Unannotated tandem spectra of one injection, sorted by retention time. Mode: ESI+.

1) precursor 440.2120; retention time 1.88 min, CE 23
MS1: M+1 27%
440.2116: 1000
395.3262: 11
257.8120: 10
228.9661: 10
166.8296: 11
94.9275: 10
88.0005: 9
61.8884: 11

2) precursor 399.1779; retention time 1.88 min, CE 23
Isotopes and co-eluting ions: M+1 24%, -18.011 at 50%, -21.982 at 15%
399.1774: 1000
294.0647: 23
267.1754: 22
179.8930: 19
145.9164: 22
126.1614: 23
115.9271: 20
95.9597: 24
58.9555: 20

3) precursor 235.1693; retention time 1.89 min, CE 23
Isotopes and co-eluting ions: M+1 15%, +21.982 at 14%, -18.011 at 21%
235.1691: 1000
122.0105: 11

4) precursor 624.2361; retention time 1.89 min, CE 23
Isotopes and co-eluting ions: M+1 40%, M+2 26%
526.2955: 478
418.7047: 541
414.4412: 433
389.9624: 506
371.4143: 504
307.7972: 498
307.7743: 548
274.1789: 507
202.0889: 1000
151.8418: 513

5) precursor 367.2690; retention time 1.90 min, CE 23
335.1042: 406
208.9297: 301
202.0659: 595
160.0429: 1000
117.0671: 314
110.8679: 312
102.8511: 299
69.9994: 397

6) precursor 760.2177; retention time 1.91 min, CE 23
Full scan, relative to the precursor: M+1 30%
505.1072: 861
431.0867: 437
429.0886: 541
417.0356: 534
416.0376: 398
357.0671: 375
355.0703: 655
301.0598: 594
299.0610: 1000
281.0515: 690

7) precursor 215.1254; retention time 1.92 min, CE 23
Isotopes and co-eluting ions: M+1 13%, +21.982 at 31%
215.1254: 1000
203.9127: 12
203.0215: 42
201.0243: 91
183.0136: 14
109.1411: 11

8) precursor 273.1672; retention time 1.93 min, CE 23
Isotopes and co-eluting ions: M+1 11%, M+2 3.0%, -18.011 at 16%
273.1670: 1000
260.9911: 18
228.9691: 6
62.9817: 6

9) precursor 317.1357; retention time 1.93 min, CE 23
317.1360: 1000
221.1725: 21
101.8650: 23
82.9452: 22
80.9479: 59

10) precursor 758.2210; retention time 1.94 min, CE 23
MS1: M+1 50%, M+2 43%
503.1069: 558
429.0886: 564
415.0366: 381
359.0280: 348
355.0692: 399
299.0615: 1000
281.0509: 400
239.0945: 198
221.0846: 209
149.0450: 100

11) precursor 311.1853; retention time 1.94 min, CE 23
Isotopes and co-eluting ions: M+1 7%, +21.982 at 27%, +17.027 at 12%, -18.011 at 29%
311.1832: 1000
293.1723: 304
183.8903: 165
107.0491: 481
80.9478: 334
58.0219: 141

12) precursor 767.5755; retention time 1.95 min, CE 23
596.5870: 663
401.1602: 728
116.8898: 718
111.9850: 686
80.9481: 1000

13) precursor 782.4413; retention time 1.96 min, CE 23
608.5648: 280
606.5695: 304
550.6079: 425
548.6097: 740
490.6516: 801
488.6550: 404
434.6895: 322
432.6931: 1000
430.6960: 884
374.7343: 316

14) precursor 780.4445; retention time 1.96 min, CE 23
606.5679: 379
604.5717: 260
548.6108: 768
546.6138: 590
490.6515: 505
488.6552: 653
432.6926: 544
430.6964: 1000
428.7015: 326
372.7382: 273

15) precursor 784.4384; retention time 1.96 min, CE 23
608.5649: 237
552.6030: 249
550.6071: 653
548.6089: 427
490.6524: 464
434.6904: 612
432.6935: 1000
430.6967: 388
374.7353: 264
256.8202: 269

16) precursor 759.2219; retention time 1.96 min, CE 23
504.1087: 660
503.1080: 407
430.0892: 622
429.0896: 351
416.0372: 408
415.0370: 304
355.0706: 306
300.0620: 568
299.0616: 1000
281.0513: 439

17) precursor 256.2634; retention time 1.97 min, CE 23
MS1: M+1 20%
256.2632: 1000
80.9479: 9

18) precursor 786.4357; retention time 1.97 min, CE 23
610.5628: 332
552.6036: 710
550.6075: 533
490.6521: 239
436.6896: 434
434.6899: 1000
432.6935: 749
374.7352: 336
258.8170: 228
256.8211: 373

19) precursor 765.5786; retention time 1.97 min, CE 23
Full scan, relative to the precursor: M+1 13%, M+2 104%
658.2584: 711
556.6599: 825
365.1635: 739
270.9438: 785
234.2601: 718
198.1481: 729
158.1359: 805
86.9519: 704
85.8695: 766
80.9479: 1000

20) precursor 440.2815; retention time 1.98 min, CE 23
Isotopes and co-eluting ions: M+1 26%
440.2835: 76
432.8504: 34
425.9482: 44
388.3997: 34
311.1295: 1000
228.9705: 48
228.9580: 36
161.9252: 31

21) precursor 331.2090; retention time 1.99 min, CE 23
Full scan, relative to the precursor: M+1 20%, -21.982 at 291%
331.2091: 1000
195.2061: 16
142.9814: 15
116.1432: 14
106.0207: 18

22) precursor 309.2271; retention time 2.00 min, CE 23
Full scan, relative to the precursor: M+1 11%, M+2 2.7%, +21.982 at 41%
228.9665: 162
202.0891: 281
202.0658: 230
177.1027: 163
174.0583: 642
94.9080: 149
80.9478: 1000

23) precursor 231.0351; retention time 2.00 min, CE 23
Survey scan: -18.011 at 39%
231.0348: 1000
217.0195: 742
213.0242: 105
201.0248: 154

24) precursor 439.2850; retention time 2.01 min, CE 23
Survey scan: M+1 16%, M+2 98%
439.2852: 206
424.9517: 316
310.1331: 1000
305.8235: 114
304.8173: 108
228.9628: 206
186.9625: 107

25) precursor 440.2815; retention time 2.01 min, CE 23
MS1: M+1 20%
416.4456: 278
324.1421: 294
312.1335: 1000
311.1300: 708
228.9594: 309
228.7701: 318
202.0890: 415
163.9393: 263
147.0114: 263
114.8831: 307

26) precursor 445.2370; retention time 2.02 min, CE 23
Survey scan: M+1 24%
445.2365: 1000
442.5381: 19
441.2656: 19
397.0424: 20
359.0269: 24
291.2312: 20
248.1209: 20
126.0527: 19

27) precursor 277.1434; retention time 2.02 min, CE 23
277.1413: 1000
262.9700: 564
246.9745: 83
235.1690: 121
221.0814: 79
149.0234: 119

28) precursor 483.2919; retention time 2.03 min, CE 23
355.1369: 955
337.1267: 1000
308.7621: 814
270.9245: 341
228.9611: 591
202.0891: 562
140.0899: 339
86.8877: 400
80.9479: 429
59.0493: 615

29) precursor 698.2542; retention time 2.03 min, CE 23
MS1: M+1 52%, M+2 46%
559.9122: 665
369.1194: 676
339.2797: 580
295.1031: 1000
288.7790: 544
90.1109: 513

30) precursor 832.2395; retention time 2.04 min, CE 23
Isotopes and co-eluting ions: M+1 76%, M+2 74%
503.1104: 108
429.0876: 128
415.0373: 173
355.0697: 1000
299.0616: 351
295.1049: 82
281.0509: 116
239.0953: 224
221.0846: 188
202.0891: 126

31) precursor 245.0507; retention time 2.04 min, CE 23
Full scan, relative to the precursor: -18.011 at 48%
245.0505: 321
231.0352: 1000
228.9702: 272
228.9578: 264
227.1079: 315
113.9140: 266
98.9999: 265
79.9814: 263

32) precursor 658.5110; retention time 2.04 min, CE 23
612.3307: 733
433.7661: 707
424.6795: 1000
368.3941: 663
133.0856: 721
118.1476: 936
73.8742: 746

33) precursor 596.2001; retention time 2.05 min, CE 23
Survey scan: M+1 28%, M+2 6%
596.1995: 1000
407.0979: 7
286.1495: 9
228.9606: 9
206.1636: 8

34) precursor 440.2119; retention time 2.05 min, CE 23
440.2119: 1000
425.9466: 30
311.1297: 472
311.1089: 39
305.9121: 25
298.9643: 24
236.8046: 25
228.9636: 36
87.0573: 24
66.0323: 26

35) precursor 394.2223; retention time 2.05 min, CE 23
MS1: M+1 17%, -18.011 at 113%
343.3672: 938
216.0272: 1000
125.8828: 941

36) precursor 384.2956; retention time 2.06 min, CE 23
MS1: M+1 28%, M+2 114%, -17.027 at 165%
352.8209: 176
228.9622: 192
203.0823: 208
202.0772: 1000
122.9528: 221
66.0240: 162

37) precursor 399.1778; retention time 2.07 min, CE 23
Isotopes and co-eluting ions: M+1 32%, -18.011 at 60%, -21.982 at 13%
399.1775: 1000
337.2718: 30
228.9679: 58
134.1176: 32
116.1071: 29
106.0492: 25

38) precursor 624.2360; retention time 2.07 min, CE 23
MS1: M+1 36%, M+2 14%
502.7340: 154
480.7696: 163
305.0486: 173
228.9632: 409
225.7777: 171
203.0832: 171
202.0775: 1000
197.2251: 197
80.9479: 224

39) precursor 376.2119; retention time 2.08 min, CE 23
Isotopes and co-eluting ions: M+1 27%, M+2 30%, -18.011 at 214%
376.2148: 203
271.2084: 134
228.9619: 199
203.0822: 171
202.0779: 1000
80.9480: 161

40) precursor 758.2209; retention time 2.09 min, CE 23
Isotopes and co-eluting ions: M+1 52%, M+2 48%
505.1075: 490
431.0882: 637
429.0891: 379
417.0359: 412
361.0267: 362
355.0704: 347
301.0594: 520
299.0621: 906
281.0516: 512
202.0778: 1000

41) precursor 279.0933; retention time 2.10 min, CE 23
279.0934: 1000
251.1971: 32
228.9679: 40
202.0775: 197
175.1302: 34
132.8971: 34
80.9479: 74
76.0663: 32

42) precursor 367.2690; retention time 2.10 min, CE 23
309.1055: 539
232.8652: 129
202.0782: 1000
172.9607: 132
160.0430: 143
80.9480: 350
54.0032: 123
50.9586: 124

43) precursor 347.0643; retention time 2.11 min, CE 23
305.0152: 965
291.0011: 1000
57.9305: 784

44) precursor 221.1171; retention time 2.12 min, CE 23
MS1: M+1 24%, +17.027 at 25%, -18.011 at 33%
221.1172: 1000
137.0962: 39

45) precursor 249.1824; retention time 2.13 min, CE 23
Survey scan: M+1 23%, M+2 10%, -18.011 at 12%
249.1833: 1000
240.1843: 29
231.1735: 41
228.9658: 42
174.1914: 29
80.9479: 75
55.0415: 28

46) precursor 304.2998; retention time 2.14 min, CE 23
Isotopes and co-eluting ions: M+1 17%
304.2998: 1000
291.0022: 200
266.0073: 31
244.9373: 29
70.8809: 29
59.0146: 26
55.9288: 26

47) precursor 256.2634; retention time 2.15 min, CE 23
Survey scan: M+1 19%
256.2632: 1000

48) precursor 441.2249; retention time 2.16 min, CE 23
441.2211: 1000
323.3861: 37
312.1338: 139
311.1299: 54
232.7832: 40
228.9656: 48
208.9817: 37
202.0891: 75
153.9945: 37
51.0630: 37

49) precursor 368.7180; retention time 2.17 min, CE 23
271.1294: 491
240.2378: 604
180.2078: 430
149.0586: 486
127.1116: 518
80.9479: 1000
68.0224: 589
60.0060: 496

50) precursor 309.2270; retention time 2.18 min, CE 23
283.1253: 481
263.1211: 322
256.8165: 262
228.9639: 397
174.0582: 551
137.9073: 349
107.9140: 296
101.9650: 249
80.9479: 1000

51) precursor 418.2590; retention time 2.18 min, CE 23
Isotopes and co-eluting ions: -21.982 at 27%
202.0891: 996
125.9874: 509
89.0710: 533
85.0658: 507
80.9477: 1000
50.9575: 496

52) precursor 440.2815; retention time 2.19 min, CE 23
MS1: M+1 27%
440.2775: 86
311.1294: 1000
294.8585: 78
291.2078: 66
130.8713: 66

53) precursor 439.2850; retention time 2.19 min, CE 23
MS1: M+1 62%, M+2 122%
424.9523: 353
349.9308: 240
311.1272: 292
310.1332: 1000
222.1333: 236
71.9582: 239

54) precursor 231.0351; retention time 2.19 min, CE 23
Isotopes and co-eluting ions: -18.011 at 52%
231.0356: 919
217.0193: 1000
140.8902: 421
119.8979: 414

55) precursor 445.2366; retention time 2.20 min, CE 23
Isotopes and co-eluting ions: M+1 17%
445.2365: 1000
423.7273: 24
359.0295: 23
228.9633: 41
174.9825: 22
80.9480: 25

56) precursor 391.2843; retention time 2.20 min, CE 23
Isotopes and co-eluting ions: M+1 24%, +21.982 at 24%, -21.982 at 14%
348.4022: 687
265.2908: 787
228.9611: 915
99.9743: 682
91.9197: 717
80.9480: 1000
73.9016: 666

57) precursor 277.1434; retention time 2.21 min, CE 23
277.1418: 1000
262.9706: 247
243.0251: 106
235.1689: 155
221.1174: 140
73.9419: 100

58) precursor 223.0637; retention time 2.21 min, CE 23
223.0632: 1000
207.0318: 94
171.1019: 70
145.8090: 75
118.1257: 67
97.0931: 76

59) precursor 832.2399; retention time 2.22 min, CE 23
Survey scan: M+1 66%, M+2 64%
553.2266: 109
429.0884: 173
415.0379: 104
355.0698: 1000
299.0625: 277
281.0506: 101
239.0957: 122
228.9676: 145
221.0844: 296
202.0889: 133

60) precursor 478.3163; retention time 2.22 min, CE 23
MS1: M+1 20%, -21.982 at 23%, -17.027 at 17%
411.7647: 474
293.7113: 504
246.8857: 686
234.2912: 539
228.9692: 522
189.0370: 497
129.1024: 522
121.1220: 535
80.9480: 1000
62.9763: 518

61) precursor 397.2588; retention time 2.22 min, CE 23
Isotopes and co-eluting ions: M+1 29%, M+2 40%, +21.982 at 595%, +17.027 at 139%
397.2569: 689
235.2164: 607
141.0453: 752
80.9481: 1000

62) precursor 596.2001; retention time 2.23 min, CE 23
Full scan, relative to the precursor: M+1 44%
596.1996: 1000
373.2688: 17
228.9629: 30
192.0779: 16

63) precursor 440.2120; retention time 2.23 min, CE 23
440.2118: 1000
381.2877: 29
362.6678: 29
311.1296: 428
311.1085: 49
228.9727: 61
228.9590: 52
133.1524: 29
66.9212: 30

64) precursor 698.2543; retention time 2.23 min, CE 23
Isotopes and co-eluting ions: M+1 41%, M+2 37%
544.6688: 468
379.8713: 459
370.8220: 454
295.1034: 626
228.9696: 1000
82.9984: 412
81.0208: 444
80.9480: 864

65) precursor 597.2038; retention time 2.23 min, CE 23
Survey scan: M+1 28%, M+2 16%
597.2026: 1000
485.9818: 35
313.3742: 38
307.9760: 38
294.9420: 38
222.9392: 40
186.2117: 46
119.1246: 38

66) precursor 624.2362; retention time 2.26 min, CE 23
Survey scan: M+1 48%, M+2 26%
502.4346: 694
392.8737: 825
228.9653: 692
215.8682: 656
211.7789: 667
92.9204: 670
80.9479: 1000

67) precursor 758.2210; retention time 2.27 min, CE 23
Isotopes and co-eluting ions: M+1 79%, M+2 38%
503.1074: 636
429.0886: 689
415.0374: 467
359.0280: 336
355.0701: 610
341.0182: 174
299.0617: 1000
281.0509: 535
239.0951: 134
221.0849: 179

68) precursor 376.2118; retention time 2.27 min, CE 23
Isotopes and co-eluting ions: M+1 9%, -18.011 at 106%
313.2356: 1000
204.5591: 1000
125.7276: 899
117.2928: 933
93.8102: 939
75.3638: 912
64.2329: 807
61.8052: 973
58.9746: 819
57.8353: 843

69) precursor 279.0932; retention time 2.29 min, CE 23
279.0933: 1000
237.2904: 31
210.0434: 30
191.0474: 30
153.8515: 30
146.8682: 34
111.9941: 29
77.9492: 32

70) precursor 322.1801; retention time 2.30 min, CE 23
322.1805: 1000
294.1855: 123
231.1260: 32
77.0104: 28

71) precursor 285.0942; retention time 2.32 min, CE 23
285.0941: 1000
268.0915: 69
267.1224: 88
252.0170: 37
240.8117: 36
228.9667: 44
107.0495: 34
104.0646: 29
100.0561: 34

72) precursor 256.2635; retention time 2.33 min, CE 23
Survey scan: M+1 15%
256.2633: 1000
202.0776: 10

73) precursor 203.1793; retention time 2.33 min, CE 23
203.1794: 1000
176.8665: 41
69.8859: 42

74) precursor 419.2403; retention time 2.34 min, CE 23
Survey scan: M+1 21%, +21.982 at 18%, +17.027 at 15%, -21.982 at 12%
419.2404: 1000
363.1719: 11
228.9723: 8
228.9597: 8
202.0777: 44
200.8484: 8
125.0597: 10
80.9477: 12
70.8989: 7

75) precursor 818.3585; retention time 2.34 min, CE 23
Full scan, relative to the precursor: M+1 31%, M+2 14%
458.2531: 88
367.3572: 96
202.0777: 420
186.2416: 100
173.8791: 78
173.0967: 93
121.0302: 84
113.0597: 1000

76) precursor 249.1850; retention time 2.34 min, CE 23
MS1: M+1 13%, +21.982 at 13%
249.1833: 1000
247.2249: 18
231.8831: 20
202.0776: 97
138.8267: 18
77.8970: 17

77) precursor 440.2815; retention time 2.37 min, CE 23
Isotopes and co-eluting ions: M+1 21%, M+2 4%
440.2784: 143
311.1298: 1000
293.8755: 77
228.9600: 97
202.0657: 178

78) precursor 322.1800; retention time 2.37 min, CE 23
304.2438: 401
267.1227: 736
163.1118: 1000
161.0810: 537
149.0597: 499
130.9467: 332
101.0597: 504
85.9278: 348

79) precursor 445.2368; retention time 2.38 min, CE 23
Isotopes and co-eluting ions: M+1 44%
445.2364: 1000
228.9694: 50
209.2041: 38
114.9434: 37
86.1132: 30
83.9221: 29

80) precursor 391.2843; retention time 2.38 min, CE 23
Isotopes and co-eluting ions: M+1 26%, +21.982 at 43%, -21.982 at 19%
386.2350: 482
352.9806: 402
228.9663: 657
202.0656: 1000
174.7909: 426
132.9505: 436
125.0846: 482
80.9479: 600

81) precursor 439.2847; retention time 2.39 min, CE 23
410.8329: 408
396.4158: 370
310.1332: 1000
237.1555: 363
102.0018: 320
59.9770: 315

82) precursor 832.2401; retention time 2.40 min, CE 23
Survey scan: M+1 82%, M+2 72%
503.1102: 77
429.0904: 83
415.0375: 158
359.0282: 85
355.0699: 1000
299.0625: 275
281.0512: 123
239.0953: 128
221.0850: 168
202.0658: 127

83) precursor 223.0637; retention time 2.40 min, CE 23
223.0634: 1000
216.7457: 61
206.0308: 68
176.0141: 56
165.0087: 72
145.0651: 71
94.0413: 61

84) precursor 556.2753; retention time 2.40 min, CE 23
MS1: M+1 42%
372.6985: 905
352.6628: 737
184.0303: 773
148.1919: 769
133.0865: 1000

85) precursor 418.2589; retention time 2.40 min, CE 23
408.5037: 674
217.9135: 651
139.0638: 605
80.9479: 1000
80.0224: 680

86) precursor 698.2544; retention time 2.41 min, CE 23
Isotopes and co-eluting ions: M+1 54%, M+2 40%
558.7773: 646
228.9740: 634
228.9618: 1000
226.0832: 574
221.0846: 783
80.9479: 810

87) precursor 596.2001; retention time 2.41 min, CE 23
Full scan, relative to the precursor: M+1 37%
596.2001: 1000
540.1143: 41
449.9869: 40
329.9071: 38
228.9674: 63
80.9480: 78

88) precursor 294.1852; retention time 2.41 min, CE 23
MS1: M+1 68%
294.1852: 1000
228.9651: 82
202.0657: 68

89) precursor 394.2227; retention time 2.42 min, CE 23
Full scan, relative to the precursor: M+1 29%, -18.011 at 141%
273.2573: 448
236.2226: 445
228.9634: 1000
202.0657: 872
80.9480: 578
69.9506: 512

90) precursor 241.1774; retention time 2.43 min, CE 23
241.1777: 1000
148.1921: 48
125.0843: 44
110.0377: 52
103.0110: 51
85.8751: 50
85.0785: 48

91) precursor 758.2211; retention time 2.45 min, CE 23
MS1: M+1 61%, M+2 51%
503.1065: 560
429.0884: 632
415.0374: 461
359.0282: 291
355.0697: 396
341.0181: 146
299.0616: 1000
281.0509: 364
239.0951: 217
221.0851: 160

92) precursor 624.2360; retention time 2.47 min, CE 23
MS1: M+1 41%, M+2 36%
202.0891: 1000
201.9877: 532
178.9914: 509
80.9478: 933

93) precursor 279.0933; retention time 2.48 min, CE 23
279.0932: 1000
228.9706: 54
228.9584: 40
148.0955: 34
144.0993: 35

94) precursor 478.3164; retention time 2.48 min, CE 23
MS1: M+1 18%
377.4590: 973
108.0200: 958
84.1176: 909
80.9477: 1000

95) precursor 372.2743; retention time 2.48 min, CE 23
372.2748: 1000
356.0716: 144
329.2992: 123
266.9976: 116
103.0831: 142
95.9893: 102
74.0600: 208

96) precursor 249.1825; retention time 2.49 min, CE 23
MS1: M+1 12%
249.1830: 1000
236.0563: 28
231.1743: 25
228.9640: 25
220.2288: 23
202.0657: 34
174.2072: 22
88.0518: 23
80.9481: 25
79.0737: 23

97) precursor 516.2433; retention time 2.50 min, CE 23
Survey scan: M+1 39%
516.2431: 1000
337.9209: 21
284.2953: 21
118.9026: 21
84.0186: 21
80.9479: 32

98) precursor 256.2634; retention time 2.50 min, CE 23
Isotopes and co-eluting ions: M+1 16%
256.2632: 1000

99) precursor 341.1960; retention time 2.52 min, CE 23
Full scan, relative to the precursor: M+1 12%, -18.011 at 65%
341.1945: 719
323.1436: 1000
312.9021: 429
307.3213: 444
290.1599: 396
176.2007: 384
173.0965: 792
80.9480: 711
72.9091: 444
58.9160: 392

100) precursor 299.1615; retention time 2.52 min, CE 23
299.1643: 1000
281.0515: 182
231.1901: 157
225.1268: 322
166.1519: 174
118.8482: 160

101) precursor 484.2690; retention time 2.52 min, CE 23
484.2761: 1000
446.9062: 259
426.5054: 261
422.1264: 321
337.1261: 390
226.1410: 321
172.1659: 270
165.0111: 269
116.9249: 276
57.9490: 273

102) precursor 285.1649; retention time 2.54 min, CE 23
285.1652: 1000
269.1530: 112
268.0912: 171
267.1222: 213
228.9700: 159
112.0284: 121
63.9759: 109

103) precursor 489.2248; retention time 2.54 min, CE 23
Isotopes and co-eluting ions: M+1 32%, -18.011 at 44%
489.2220: 1000
418.9957: 84
398.9778: 80
80.9895: 82
52.9482: 84

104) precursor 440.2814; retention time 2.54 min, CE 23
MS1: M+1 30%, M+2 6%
391.8498: 146
311.1295: 1000
247.9961: 161
228.9627: 201
86.9310: 136
80.9478: 201

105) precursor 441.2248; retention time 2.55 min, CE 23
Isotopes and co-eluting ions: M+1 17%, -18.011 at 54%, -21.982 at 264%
441.2237: 1000
412.4178: 41
378.1309: 45
311.1292: 46
228.9705: 49
227.8136: 38
169.7968: 44
165.2014: 46

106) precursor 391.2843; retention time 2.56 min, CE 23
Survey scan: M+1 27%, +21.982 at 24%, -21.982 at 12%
180.4101: 946
133.7426: 897
130.4580: 846
105.5559: 1000
75.3030: 868
55.0873: 917

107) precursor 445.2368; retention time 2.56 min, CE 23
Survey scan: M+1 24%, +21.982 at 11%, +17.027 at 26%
445.2360: 1000
359.0274: 100
161.0234: 77
76.0857: 69

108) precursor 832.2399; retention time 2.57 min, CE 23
709.6615: 76
503.1080: 135
429.0882: 142
415.0368: 98
355.0697: 1000
299.0619: 258
281.0517: 105
239.0957: 122
221.0847: 207
160.1185: 78

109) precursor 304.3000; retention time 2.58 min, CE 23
304.2999: 1000
291.0015: 46
228.9666: 43
202.0892: 80
202.0658: 86
76.0634: 42

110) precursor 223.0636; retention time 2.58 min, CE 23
223.0638: 1000
202.0778: 394
145.0650: 129
137.9337: 80
136.1297: 82
126.1410: 73

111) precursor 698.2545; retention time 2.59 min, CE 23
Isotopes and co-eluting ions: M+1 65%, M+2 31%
658.1760: 223
438.2202: 192
369.1219: 236
239.0948: 207
233.7505: 239
221.0850: 236
204.8197: 190
202.0778: 1000
189.2047: 218
80.9481: 230

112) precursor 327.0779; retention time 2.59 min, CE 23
327.0781: 1000
202.0777: 408
65.9651: 65

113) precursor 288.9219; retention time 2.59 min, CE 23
271.2055: 257
202.0778: 1000
53.9065: 179

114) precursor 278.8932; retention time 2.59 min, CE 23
228.9653: 496
202.0778: 1000
187.8988: 179
149.9750: 211
51.0338: 206

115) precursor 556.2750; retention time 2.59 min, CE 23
454.8278: 163
261.1802: 162
203.0843: 259
202.0780: 1000
96.8825: 171
85.0202: 167
79.9796: 188
66.9069: 172

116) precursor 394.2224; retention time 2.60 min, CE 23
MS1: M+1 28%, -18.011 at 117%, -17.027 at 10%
341.7390: 203
305.7007: 205
265.7337: 199
264.3206: 217
228.9692: 358
202.0776: 1000
83.8932: 208
75.0771: 183
74.9407: 238
69.9237: 213

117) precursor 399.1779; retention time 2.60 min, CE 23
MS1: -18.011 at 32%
399.1777: 1000
314.9998: 28
256.1020: 29
232.8200: 25
228.9631: 42
203.0817: 39
202.0779: 115
197.2325: 27
134.1175: 29
80.9478: 37

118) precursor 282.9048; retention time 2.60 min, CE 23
228.9652: 261
202.0779: 1000
199.7809: 238
166.9248: 205

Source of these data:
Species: Homo sapiens
Acquired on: Thermo Orbitrap Exploris 240
Material: cultured fibroblast cells
Time: 24 hours post infection
Strain: HFF-hTERT fibroblasts
Treatment: mock infection
Run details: infection status: Uninfected; sample source: Primary human fibroblast cells (HFF)
Title: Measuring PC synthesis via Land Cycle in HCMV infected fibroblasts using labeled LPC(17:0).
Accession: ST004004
